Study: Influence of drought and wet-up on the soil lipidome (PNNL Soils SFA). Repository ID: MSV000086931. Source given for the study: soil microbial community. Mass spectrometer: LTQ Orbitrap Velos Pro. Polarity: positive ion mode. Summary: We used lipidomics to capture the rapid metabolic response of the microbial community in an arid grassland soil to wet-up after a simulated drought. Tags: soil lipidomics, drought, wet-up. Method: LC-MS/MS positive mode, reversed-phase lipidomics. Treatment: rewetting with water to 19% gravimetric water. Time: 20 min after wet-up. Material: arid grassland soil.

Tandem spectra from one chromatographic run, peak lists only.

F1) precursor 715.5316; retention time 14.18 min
large, 50-100%: 602.509, 685.611, 697.620. medium, 15-50%: 603.514, 686.573, 696.654. small, 0-15%: 556.522, 584.518, 585.674, 628.537, 629.548, 631.503, 647.554, 661.616, 669.601, 678.667, 679.636, 680.604, 683.555, 687.508, 698.582.

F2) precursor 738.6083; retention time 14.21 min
large, 50-100%: 245.185, 449.372. medium, 15-50%: 199.180, 227.175, 421.378. small, 0-15%: 132.101, 184.073, 200.164, 231.170, 336.289, 380.315, 399.295, 403.367, 427.290, 463.387, 466.399, 467.383, 534.461, 562.455, 578.533, 580.468, 665.557.

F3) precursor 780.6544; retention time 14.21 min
large, 50-100%: 693.556, 762.658. medium, 15-50%: 409.401. small, 0-15%: 245.171, 410.398, 516.416, 580.489, 720.673, 721.469, 722.598, 726.565, 744.593, 745.585, 748.702, 752.663, 763.681.

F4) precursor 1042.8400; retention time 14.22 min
large, 50-100%: 1024.941. medium, 15-50%: 1025.854. small, 0-15%: 447.197, 591.967, 611.755, 654.861, 661.574, 685.524, 696.550, 718.543, 764.445, 785.885, 820.473, 883.746, 906.659, 916.831, 944.807, 966.785, 984.794, 1006.829, 1011.950, 1024.306.

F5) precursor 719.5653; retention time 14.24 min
large, 50-100%: 606.518. small, 0-15%: 227.118, 245.151, 358.274, 475.416, 493.405, 578.592, 588.501, 605.602, 691.562, 700.606, 701.592.

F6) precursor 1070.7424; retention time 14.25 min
large, 50-100%: 661.411. medium, 15-50%: 643.427, 675.418, 1052.779. small, 0-15%: 592.369, 625.388, 657.423, 662.030, 679.476, 691.668, 887.777, 905.687, 957.687, 958.839, 1034.789, 1053.784.

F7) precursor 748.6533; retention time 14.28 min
large, 50-100%: 184.073. small, 0-15%: 95.085, 109.100, 121.101, 154.122, 164.093, 171.149, 484.366, 730.542, 730.594.

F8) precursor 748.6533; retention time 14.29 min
large, 50-100%: 435.368. medium, 15-50%: 730.614. small, 0-15%: 183.970, 712.558, 713.514, 729.931, 731.597.

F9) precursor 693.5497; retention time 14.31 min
large, 50-100%: 580.423. small, 0-15%: 227.093, 245.121, 358.246, 449.332, 467.312, 562.411, 594.407, 665.500, 675.588.

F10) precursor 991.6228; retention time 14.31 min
large, 50-100%: 513.281, 920.570, 963.689, 973.727. medium, 15-50%: 311.095, 424.169, 642.490, 660.470, 789.472, 807.451, 902.558. small, 0-15%: 283.084, 479.425, 495.383, 497.439, 507.447, 572.401, 828.589, 844.567, 946.767, 972.880, 974.763.

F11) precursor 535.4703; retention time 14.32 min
large, 50-100%: 467.341. medium, 15-50%: 517.464. small, 0-15%: 135.127, 219.162, 237.174, 285.224, 293.290, 299.209, 341.186, 343.180, 345.204, 397.266, 399.171, 409.190, 411.273, 461.398, 465.305, 466.351, 479.407, 489.462, 499.498, 518.453.

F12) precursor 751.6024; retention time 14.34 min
large, 50-100%: 733.649. medium, 15-50%: 693.575. small, 0-15%: 437.395, 495.385, 649.577, 683.571, 691.716, 697.599, 705.514, 706.630, 715.645, 716.746, 719.714, 723.674, 732.876, 734.655.
